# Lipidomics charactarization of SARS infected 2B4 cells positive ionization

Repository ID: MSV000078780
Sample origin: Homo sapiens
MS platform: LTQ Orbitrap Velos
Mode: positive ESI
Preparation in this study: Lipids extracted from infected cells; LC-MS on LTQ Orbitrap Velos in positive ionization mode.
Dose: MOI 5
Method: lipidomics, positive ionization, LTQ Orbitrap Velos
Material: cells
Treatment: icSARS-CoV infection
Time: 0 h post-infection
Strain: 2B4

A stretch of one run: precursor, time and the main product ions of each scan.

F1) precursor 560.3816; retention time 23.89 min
542.398 | 999; 543.352 | 850; 419.311 | 226; 504.314 | 211; 284.308 | 187; 417.226 | 124; 524.449 | 105; 316.267 | 99; 525.377 | 99; 471.325 | 84; 177.014 | 76; 514.544 | 66; 473.412 | 53; 315.070 | 50

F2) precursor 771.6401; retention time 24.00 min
753.484 | 999; 754.557 | 520; 183.994 | 399; 433.265 | 337; 459.239 | 264; 432.270 | 187; 461.271 | 165; 599.480 | 149; 460.242 | 135; 408.271 | 133; 673.598 | 117; 407.303 | 114; 735.445 | 108; 577.585 | 100

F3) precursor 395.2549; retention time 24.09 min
377.296 | 999; 339.203 | 879; 359.343 | 162; 109.087 | 129; 177.049 | 127; 367.275 | 119; 151.106 | 87; 123.070 | 84; 193.183 | 76; 283.223 | 74; 353.316 | 72; 165.064 | 71; 349.240 | 70; 137.138 | 67

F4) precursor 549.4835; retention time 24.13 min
549.489 | 999; 540.911 | 488; 237.178 | 292; 239.170 | 196; 265.208 | 66; 532.399 | 65; 219.155 | 61; 475.437 | 61; 293.204 | 54; 135.042 | 50; 531.361 | 47; 460.928 | 43; 137.031 | 40; 123.074 | 36

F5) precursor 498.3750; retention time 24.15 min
480.385 | 999; 298.293 | 450; 442.261 | 217; 481.394 | 202; 288.246 | 81; 441.235 | 64; 270.219 | 63; 479.524 | 53; 316.293 | 40; 299.247 | 34; 463.165 | 27; 462.240 | 27; 454.472 | 26; 425.353 | 24

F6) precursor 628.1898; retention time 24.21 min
341.286 | 999; 342.280 | 239; 371.071 | 161; 593.070 | 69; 610.447 | 60; 269.199 | 58; 445.114 | 50; 223.003 | 48; 611.403 | 46; 339.289 | 32; 203.096 | 30; 355.165 | 27; 343.257 | 23; 340.193 | 23

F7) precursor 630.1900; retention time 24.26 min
392.286 | 999; 341.277 | 722; 612.488 | 658; 342.256 | 494; 343.277 | 341; 373.136 | 312; 613.406 | 285; 345.326 | 223; 611.539 | 219; 595.242 | 198; 239.053 | 187; 371.033 | 141; 447.167 | 113; 594.547 | 112

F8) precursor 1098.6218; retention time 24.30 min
833.462 | 999; 857.430 | 370; 549.306 | 317; 289.091 | 163; 1081.483 | 101; 793.486 | 95; 983.553 | 94; 909.493 | 93; 573.382 | 79; 777.461 | 54; 965.563 | 39; 741.479 | 34; 265.156 | 34; 609.321 | 28

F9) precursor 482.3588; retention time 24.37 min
465.314 | 999; 464.376 | 457; 409.264 | 98; 426.279 | 84; 259.122 | 75; 341.331 | 62; 465.915 | 43; 270.327 | 37; 370.261 | 26; 104.088 | 25; 446.301 | 25; 422.374 | 24; 463.524 | 18; 421.294 | 18

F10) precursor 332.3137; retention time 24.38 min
122.031 | 999; 284.284 | 723; 314.277 | 690; 315.236 | 99; 313.227 | 85; 276.181 | 57; 297.330 | 49; 275.241 | 48; 296.313 | 40; 261.165 | 35; 191.093 | 30; 118.071 | 26; 288.288 | 25; 262.120 | 25

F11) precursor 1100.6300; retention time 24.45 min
835.500 | 999; 834.503 | 505; 859.478 | 337; 550.301 | 227; 858.510 | 188; 1083.579 | 171; 549.313 | 162; 551.292 | 143; 985.520 | 134; 833.462 | 116; 289.142 | 105; 911.487 | 104; 795.490 | 95; 290.127 | 86

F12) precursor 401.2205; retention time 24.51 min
345.165 | 999; 383.315 | 50; 289.132 | 18; 219.072 | 11; 365.248 | 11

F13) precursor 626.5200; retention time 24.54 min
339.259 | 999; 340.247 | 570; 269.180 | 73; 338.212 | 50; 337.192 | 47; 203.110 | 41; 313.227 | 41; 270.181 | 39; 369.239 | 37; 171.050 | 26; 239.149 | 21; 201.100 | 20; 343.222 | 20; 213.110 | 20

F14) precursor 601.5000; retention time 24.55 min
314.235 | 999; 313.226 | 612; 315.228 | 495; 270.175 | 78; 269.180 | 53; 271.167 | 40; 203.102 | 36; 204.106 | 34; 583.439 | 27; 344.220 | 25; 545.342 | 24; 312.251 | 19; 345.226 | 18; 288.253 | 17

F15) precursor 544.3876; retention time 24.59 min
526.361 | 999; 488.274 | 752; 527.355 | 464; 509.372 | 273; 525.594 | 166; 487.418 | 139; 485.303 | 130; 508.389 | 117; 457.384 | 113; 288.281 | 108; 184.081 | 107; 497.351 | 90; 414.319 | 83; 332.317 | 81

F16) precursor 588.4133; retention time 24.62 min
132.052 | 999; 571.346 | 407; 570.439 | 293; 532.309 | 118; 553.441 | 99; 392.297 | 89; 552.497 | 42; 544.542 | 41; 298.298 | 30; 425.315 | 30; 528.416 | 29; 475.382 | 28; 579.557 | 27; 546.626 | 27

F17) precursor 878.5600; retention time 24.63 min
860.604 | 999; 861.571 | 308; 510.381 | 194; 594.487 | 169; 693.436 | 165; 749.460 | 140; 842.515 | 132; 286.943 | 125; 184.044 | 111; 712.403 | 95; 621.597 | 86; 822.637 | 79; 843.538 | 79; 640.437 | 79

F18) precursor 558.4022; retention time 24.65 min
540.469 | 999; 502.326 | 739; 541.427 | 504; 522.344 | 501; 299.179 | 368; 270.228 | 351; 469.278 | 333; 417.303 | 327; 271.195 | 291; 485.393 | 263; 298.195 | 258; 549.573 | 247; 283.224 | 210; 288.227 | 190

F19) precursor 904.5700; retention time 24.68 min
887.679 | 999; 286.922 | 509; 886.592 | 502; 844.697 | 271; 287.915 | 82; 648.343 | 75; 635.457 | 70; 843.749 | 65; 848.542 | 63; 868.629 | 54; 858.501 | 44; 875.665 | 44; 876.625 | 43; 646.667 | 42

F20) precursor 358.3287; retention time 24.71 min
358.325 | 999; 298.291 | 582; 272.293 | 225; 302.165 | 103; 340.237 | 89; 87.050 | 67; 270.278 | 30; 301.070 | 28; 341.211 | 23; 296.295 | 15; 316.211 | 14; 148.069 | 14; 115.112 | 13; 299.327 | 12

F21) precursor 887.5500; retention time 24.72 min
184.072 | 999; 283.017 | 151; 627.520 | 128; 185.076 | 58; 369.278 | 54; 313.274 | 46; 371.283 | 44; 431.840 | 43; 626.511 | 42; 339.288 | 37; 269.227 | 37; 436.711 | 33; 362.716 | 32; 422.363 | 31

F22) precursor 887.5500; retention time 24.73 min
627.564 | 999; 626.551 | 216; 869.547 | 179; 625.586 | 163; 851.595 | 37; 870.537 | 36; 283.027 | 26; 370.220 | 25; 369.326 | 23; 831.438 | 22; 341.281 | 21; 184.064 | 18; 371.238 | 17; 269.258 | 16

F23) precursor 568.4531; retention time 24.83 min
568.446 | 999; 281.140 | 533; 358.196 | 261; 550.432 | 229; 195.081 | 198; 332.291 | 149; 167.048 | 124; 298.264 | 92; 506.449 | 69; 551.399 | 45; 237.102 | 44; 512.345 | 42; 314.289 | 41; 225.089 | 38

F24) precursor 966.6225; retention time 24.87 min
841.545 | 999; 897.594 | 984; 819.491 | 815; 781.407 | 737; 931.606 | 728; 837.453 | 711; 785.473 | 518; 859.481 | 466; 803.446 | 460; 763.409 | 433; 875.527 | 390; 545.290 | 369; 639.430 | 362; 259.108 | 261

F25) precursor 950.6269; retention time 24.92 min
933.760 | 999; 932.664 | 516; 821.460 | 500; 890.685 | 443; 690.537 | 305; 765.443 | 267; 915.707 | 223; 709.442 | 216; 820.354 | 194; 476.397 | 193; 475.240 | 189; 803.517 | 181; 914.763 | 180; 859.607 | 158

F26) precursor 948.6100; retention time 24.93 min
931.700 | 999; 819.553 | 577; 763.348 | 270; 707.464 | 134; 930.594 | 133; 875.526 | 109; 801.541 | 101; 913.649 | 74; 651.341 | 70; 688.474 | 64; 887.856 | 59; 857.636 | 54; 687.469 | 52; 745.589 | 49

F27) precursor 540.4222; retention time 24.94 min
540.415 | 999; 522.369 | 494; 345.220 | 234; 288.234 | 206; 270.237 | 201; 281.103 | 140; 523.366 | 133; 344.242 | 99; 358.179 | 96; 484.327 | 58; 195.065 | 53; 271.225 | 47; 496.426 | 35; 316.274 | 35

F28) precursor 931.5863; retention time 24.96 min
671.595 | 999; 286.927 | 545; 913.635 | 464; 639.457 | 191; 914.598 | 180; 875.659 | 167; 667.368 | 142; 283.050 | 124; 649.573 | 102; 287.969 | 85; 689.484 | 82; 885.474 | 79; 833.837 | 78; 672.902 | 71

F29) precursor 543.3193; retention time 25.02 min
389.185 | 999; 333.123 | 801; 431.195 | 608; 375.133 | 369; 357.122 | 359; 401.185 | 248; 301.060 | 235; 277.060 | 224; 371.174 | 181; 345.122 | 179; 413.185 | 143; 270.277 | 115; 427.237 | 113; 403.200 | 105

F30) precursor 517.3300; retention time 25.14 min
405.206 | 999; 404.204 | 597; 461.270 | 352; 349.144 | 178; 348.141 | 164; 460.265 | 95; 403.199 | 93; 517.333 | 49; 347.138 | 45; 293.080 | 14; 292.081 | 14; 443.262 | 11
